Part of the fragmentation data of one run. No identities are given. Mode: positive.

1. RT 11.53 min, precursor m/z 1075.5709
• 410.472|108
• 508.589|119
• 685.438|80
• 686.446|104
• 872.631|75
• 937.574|128
• 939.595|999
• 940.601|576
• 941.618|262
• 1073.599|75

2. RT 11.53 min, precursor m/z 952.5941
• 413.254|143
• 494.566|146
• 593.403|117
• 726.518|123
• 884.607|999
• 884.708|129
• 885.616|245
• 886.623|149
• 949.648|117
• 949.697|406
• 949.785|140
• 950.691|155
• 952.599|362

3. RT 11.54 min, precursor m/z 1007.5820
• 226.945|66
• 228.958|37
• 249.934|41
• 323.158|56
• 443.220|31
• 494.567|34
• 592.399|33
• 655.249|43
• 681.219|47
• 720.718|44
• 884.602|70
• 935.858|44
• 937.572|119
• 939.594|999
• 940.598|614
• 940.723|44
• 941.597|324
• 942.597|40
• 943.598|41
• 991.425|47
• 1005.568|40
• 1007.582|359

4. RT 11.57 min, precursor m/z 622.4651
• 158.970|109
• 242.941|69
• 334.930|62
• 382.829|42
• 420.886|60
• 488.857|54
• 493.250|76
• 619.420|95
• 620.412|86
• 620.551|81
• 622.466|999

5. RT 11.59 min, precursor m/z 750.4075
• 184.075|12
• 416.057|13
• 494.572|12
• 653.310|16
• 655.322|12
• 693.348|70
• 694.349|27
• 695.352|24
• 696.344|17
• 709.298|14
• 709.380|999
• 710.384|400
• 710.478|18
• 711.380|570
• 712.381|196
• 713.389|46
• 714.399|12
• 748.596|10

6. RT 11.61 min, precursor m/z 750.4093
• 184.073|20
• 653.315|16
• 654.317|14
• 655.314|11
• 656.313|10
• 693.341|47
• 694.354|30
• 695.341|22
• 709.380|999
• 710.383|484
• 711.381|450
• 712.381|200
• 713.391|34

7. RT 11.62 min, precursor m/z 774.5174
• 123.116|301
• 184.074|513
• 226.957|227
• 259.144|565
• 265.253|307
• 277.102|370
• 313.283|248
• 316.157|206
• 332.146|380
• 362.917|275
• 430.830|238
• 494.562|301
• 495.568|233
• 497.313|994
• 498.313|211
• 523.328|444
• 602.368|312
• 634.642|312
• 644.405|322
• 666.734|243
• 684.742|280
• 774.516|999

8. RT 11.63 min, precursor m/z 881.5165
• 369.083|51
• 381.298|64
• 473.103|50
• 494.566|999
• 495.563|205
• 696.370|76
• 709.366|109
• 709.405|70
• 790.704|74
• 813.539|310
• 814.537|201
• 815.528|68
• 881.508|106

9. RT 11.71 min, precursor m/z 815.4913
• 184.073|143
• 240.925|65
• 419.233|97
• 494.563|41
• 503.109|61
• 770.670|67
• 812.530|68
• 813.540|202
• 813.610|52
• 813.677|56
• 815.494|999

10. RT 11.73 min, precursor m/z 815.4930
• 125.101|6
• 181.130|7
• 184.075|21
• 199.139|9
• 208.007|6
• 221.116|10
• 345.199|6
• 398.880|10
• 405.226|6
• 419.243|33
• 420.248|11
• 522.273|6
• 527.928|6
• 603.348|6
• 616.328|6
• 617.371|34
• 618.366|18
• 738.754|6
• 811.574|6
• 813.288|6
• 813.528|12
• 815.492|999

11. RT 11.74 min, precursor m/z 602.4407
• 133.067|164
• 151.079|266
• 161.059|259
• 179.072|307
• 189.048|320
• 207.066|372
• 225.077|484
• 226.085|293
• 243.084|218
• 281.143|177
• 321.126|160
• 333.070|215
• 381.140|164
• 433.256|317
• 434.254|153
• 443.306|194
• 493.271|535
• 545.377|218
• 588.097|194
• 598.896|157
• 600.424|651
• 602.446|999

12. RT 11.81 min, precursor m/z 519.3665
• 142.938|43
• 270.314|119
• 277.100|44
• 296.122|47
• 300.890|46
• 382.322|31
• 390.855|30
• 407.238|175
• 517.372|81
• 517.462|45
• 519.367|999

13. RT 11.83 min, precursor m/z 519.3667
• 131.088|20
• 158.972|15
• 270.322|20
• 295.121|38
• 296.123|29
• 298.353|23
• 300.878|19
• 322.879|19
• 351.175|14
• 381.303|16
• 390.871|25
• 407.240|145
• 408.243|30
• 517.374|91
• 517.545|27
• 519.368|999

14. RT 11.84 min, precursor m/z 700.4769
• 158.965|115
• 173.061|126
• 216.931|84
• 226.952|269
• 228.149|82
• 246.152|111
• 256.132|111
• 274.145|235
• 302.139|153
• 320.150|214
• 416.211|126
• 430.908|164
• 443.813|88
• 498.895|88
• 528.328|297
• 529.326|91
• 588.347|147
• 589.357|104
• 640.464|199
• 641.456|114
• 697.456|107
• 700.475|999

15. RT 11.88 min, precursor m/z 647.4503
• 164.921|50
• 226.947|62
• 308.903|89
• 312.877|92
• 330.886|111
• 348.184|44
• 382.838|53
• 405.194|65
• 406.192|94
• 422.821|70
• 423.203|270
• 424.210|105
• 466.866|83
• 512.306|55
• 535.324|277
• 536.321|148
• 619.465|51
• 644.583|65
• 645.106|49
• 645.413|58
• 645.488|131
• 647.447|999

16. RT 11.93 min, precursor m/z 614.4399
• 233.067|52
• 239.093|51
• 240.098|123
• 355.073|55
• 357.065|59
• 390.190|49
• 428.241|53
• 502.309|97
• 503.318|118
• 504.306|46
• 525.805|71
• 611.238|64
• 612.184|82
• 612.422|43
• 612.568|58
• 614.438|999

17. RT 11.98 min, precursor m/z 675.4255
• 119.088|15
• 158.964|23
• 226.949|16
• 263.125|21
• 265.961|14
• 313.285|15
• 320.232|18
• 402.946|18
• 419.184|23
• 426.834|19
• 494.561|25
• 537.484|14
• 541.351|20
• 606.542|18
• 607.464|13
• 673.469|26
• 675.423|999

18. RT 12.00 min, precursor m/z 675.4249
• 129.989|15
• 146.114|15
• 158.963|12
• 226.947|24
• 263.132|29
• 313.257|21
• 380.822|12
• 401.942|14
• 412.837|14
• 420.856|14
• 494.532|13
• 495.575|16
• 520.779|17
• 541.354|23
• 542.363|13
• 543.350|14
• 580.778|14
• 646.726|17
• 672.583|13
• 673.445|11
• 673.508|18
• 675.423|999

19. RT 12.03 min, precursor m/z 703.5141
• 158.965|64
• 184.075|166
• 193.060|76
• 226.950|272
• 275.149|51
• 294.984|80
• 362.925|65
• 430.913|71
• 459.328|53
• 460.336|61
• 479.256|64
• 566.890|84
• 591.388|216
• 592.393|248
• 593.398|76
• 635.873|72
• 640.457|61
• 701.401|52
• 701.501|238
• 703.509|999

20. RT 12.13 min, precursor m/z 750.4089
• 226.952|52
• 307.329|31
• 387.204|38
• 389.252|30
• 478.309|29
• 492.319|34
• 556.815|29
• 619.535|52
• 629.445|30
• 653.324|51
• 660.708|31
• 687.426|48
• 693.348|82
• 695.346|59
• 696.358|44
• 709.380|999
• 710.380|539
• 711.381|680
• 711.496|30
• 712.385|287
• 713.385|55
• 747.621|34

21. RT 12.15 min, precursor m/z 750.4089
• 158.967|39
• 184.069|31
• 226.951|36
• 442.301|37
• 619.535|42
• 661.301|31
• 669.513|32
• 685.413|35
• 687.431|41
• 693.356|77
• 694.370|32
• 695.350|53
• 696.352|41
• 698.497|35
• 705.136|35
• 709.380|999
• 710.383|482
• 711.380|599
• 711.496|58
• 712.385|300
• 713.388|40
• 748.522|44

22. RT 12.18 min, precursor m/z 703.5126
• 158.964|96
• 184.073|73
• 226.951|294
• 316.125|34
• 341.838|36
• 362.917|45
• 367.139|68
• 430.913|41
• 461.256|55
• 479.262|148
• 480.269|76
• 494.559|42
• 498.900|65
• 576.915|37
• 591.385|547
• 592.385|223
• 593.393|43
• 593.423|61
• 669.466|78
• 701.437|64
• 701.554|53
• 703.512|999

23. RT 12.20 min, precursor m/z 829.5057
• 226.951|139
• 263.166|100
• 325.866|93
• 336.992|79
• 362.936|87
• 419.237|76
• 433.257|80
• 494.558|200
• 624.995|80
• 693.600|108
• 738.753|63
• 827.599|53
• 829.509|999

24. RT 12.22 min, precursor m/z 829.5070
• 184.071|18
• 188.084|26
• 216.930|20
• 226.950|25
• 253.938|31
• 403.187|28
• 433.251|32
• 469.323|32
• 494.565|16
• 516.347|30
• 531.298|27
• 549.251|27
• 617.366|22
• 631.398|25
• 632.403|35
• 697.486|18
• 759.490|18
• 826.552|30
• 827.125|17
• 829.510|999

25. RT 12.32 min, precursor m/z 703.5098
• 158.963|295
• 184.072|47
• 226.954|294
• 278.692|58
• 335.245|45
• 362.922|110
• 430.912|164
• 479.255|61
• 480.274|37
• 498.900|99
• 517.316|65
• 566.890|44
• 567.493|59
• 589.370|46
• 591.386|406
• 592.392|111
• 618.007|56
• 637.523|68
• 701.412|59
• 701.453|64
• 701.539|53
• 703.511|999

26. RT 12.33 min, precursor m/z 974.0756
• 226.952|144
• 264.269|145
• 362.929|59
• 430.907|65
• 494.566|999
• 495.569|357
• 496.569|170
• 523.590|52
• 587.535|52
• 619.536|51
• 630.616|59
• 631.630|51
• 838.804|63
• 971.650|59
• 971.718|78

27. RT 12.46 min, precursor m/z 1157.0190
• 226.950|164
• 494.568|999
• 495.569|496
• 496.576|216
• 842.200|87
• 1069.657|99
• 1153.309|54
• 1157.021|170

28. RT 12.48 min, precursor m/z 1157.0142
• 480.546|45
• 492.118|37
• 494.566|999
• 495.568|365
• 496.567|77
• 566.889|42
• 619.528|67
• 868.287|42
• 896.566|42
• 1062.619|29
• 1076.685|46
• 1157.007|145

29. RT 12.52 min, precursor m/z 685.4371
• 218.917|25
• 615.501|22
• 619.520|112
• 620.522|36
• 621.521|20
• 641.834|21
• 681.599|34
• 683.432|27
• 685.433|999

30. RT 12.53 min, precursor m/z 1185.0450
• 226.953|99
• 520.612|52
• 522.593|999
• 523.596|492
• 524.598|189
• 525.608|46
• 685.437|71
• 1112.408|69
• 1175.303|75
• 1181.823|69
• 1185.028|141

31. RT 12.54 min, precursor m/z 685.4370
• 90.975|10
• 158.962|8
• 184.070|21
• 226.949|10
• 230.931|20
• 255.237|9
• 298.911|9
• 333.013|10
• 420.861|8
• 427.240|10
• 442.828|9
• 485.185|13
• 495.572|10
• 600.928|11
• 612.286|11
• 615.483|11
• 616.513|8
• 619.528|24
• 620.529|28
• 683.457|10
• 683.498|18
• 685.431|999

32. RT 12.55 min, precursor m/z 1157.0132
• 226.954|14
• 227.959|11
• 238.964|11
• 493.553|10
• 494.564|999
• 495.566|353
• 496.568|67
• 497.574|13
• 685.432|14
• 1075.744|11
• 1093.881|10
• 1157.005|111

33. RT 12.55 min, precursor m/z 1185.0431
• 518.567|28
• 520.572|29
• 522.593|999
• 523.596|489
• 523.693|32
• 524.599|120
• 702.416|31
• 764.696|40
• 920.120|52
• 931.938|48
• 1087.149|43
• 1185.033|154

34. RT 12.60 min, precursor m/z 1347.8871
• 685.439|999
• 686.444|561
• 687.447|83
• 905.757|59
• 934.190|57
• 1240.262|70
• 1273.185|57
• 1347.898|87

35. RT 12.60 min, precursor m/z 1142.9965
• 146.985|77
• 158.962|61
• 226.952|118
• 480.551|999
• 481.555|417
• 482.553|126
• 483.551|57
• 522.596|46
• 685.424|68
• 686.460|63
• 747.202|65
• 798.692|55
• 809.179|65
• 837.686|46
• 878.281|69
• 1039.641|69
• 1044.508|66
• 1046.714|65
• 1048.706|47
• 1053.680|66
• 1074.810|76
• 1143.000|120

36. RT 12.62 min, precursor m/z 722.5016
• 158.966|38
• 182.003|39
• 226.955|57
• 242.924|40
• 412.853|49
• 413.275|40
• 668.268|43
• 685.437|999
• 686.440|327
• 703.453|42
• 722.500|129

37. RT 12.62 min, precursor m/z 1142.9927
• 158.966|62
• 226.947|54
• 480.555|999
• 481.554|281
• 482.554|66
• 483.563|74
• 494.560|35
• 522.606|41
• 590.572|53
• 678.770|55
• 685.428|40
• 706.762|51
• 800.739|37
• 848.666|41
• 1013.747|62
• 1047.709|40
• 1071.682|39
• 1072.648|37
• 1100.735|62
• 1142.992|250

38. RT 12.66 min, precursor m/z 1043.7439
• 226.952|243
• 227.954|91
• 228.967|111
• 317.157|78
• 362.925|158
• 366.890|86
• 377.158|75
• 378.184|77
• 430.915|176
• 479.117|120
• 498.897|79
• 652.766|85
• 685.434|999
• 686.438|350
• 687.447|132
• 727.456|79
• 736.009|86
• 770.839|118
• 906.813|78
• 962.693|83
• 978.635|114
• 1043.735|83

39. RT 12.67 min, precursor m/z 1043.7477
• 226.951|150
• 242.932|70
• 362.926|45
• 381.186|47
• 430.915|44
• 678.748|52
• 685.433|999
• 686.436|525
• 687.439|114
• 837.687|43
• 903.674|80
• 906.815|62
• 906.892|58
• 968.232|44

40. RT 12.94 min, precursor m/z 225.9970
• 52.072|96
• 98.961|141
• 120.955|137
• 124.972|90
• 138.964|233
• 143.997|107
• 145.930|109
• 155.929|93
• 156.974|336
• 157.976|148
• 163.946|200
• 166.958|315
• 174.985|334
• 178.946|92
• 184.970|999
• 185.941|96
• 186.959|95
• 191.946|121
• 194.950|158
• 200.948|224
• 207.987|154
• 225.999|106

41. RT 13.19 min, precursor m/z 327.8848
• 209.877|97
• 223.901|90
• 227.883|331
• 245.894|457
• 247.887|110
• 255.900|107
• 261.907|142
• 263.906|999
• 264.908|98
• 265.911|94
• 267.264|122
• 268.912|114
• 274.920|90
• 278.941|108
• 279.882|115
• 280.929|161
• 281.917|292
• 282.911|137
• 285.926|94
• 286.924|290
• 290.905|92
• 304.935|206

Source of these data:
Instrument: maXis
Sample: clinical group: chronic periodontitis; time: month 3 (visit 3); method: C18 reversed-phase UPLC, maXis Q-TOF, positive ESI
Study: Periodontitis
Tags: periodontitis
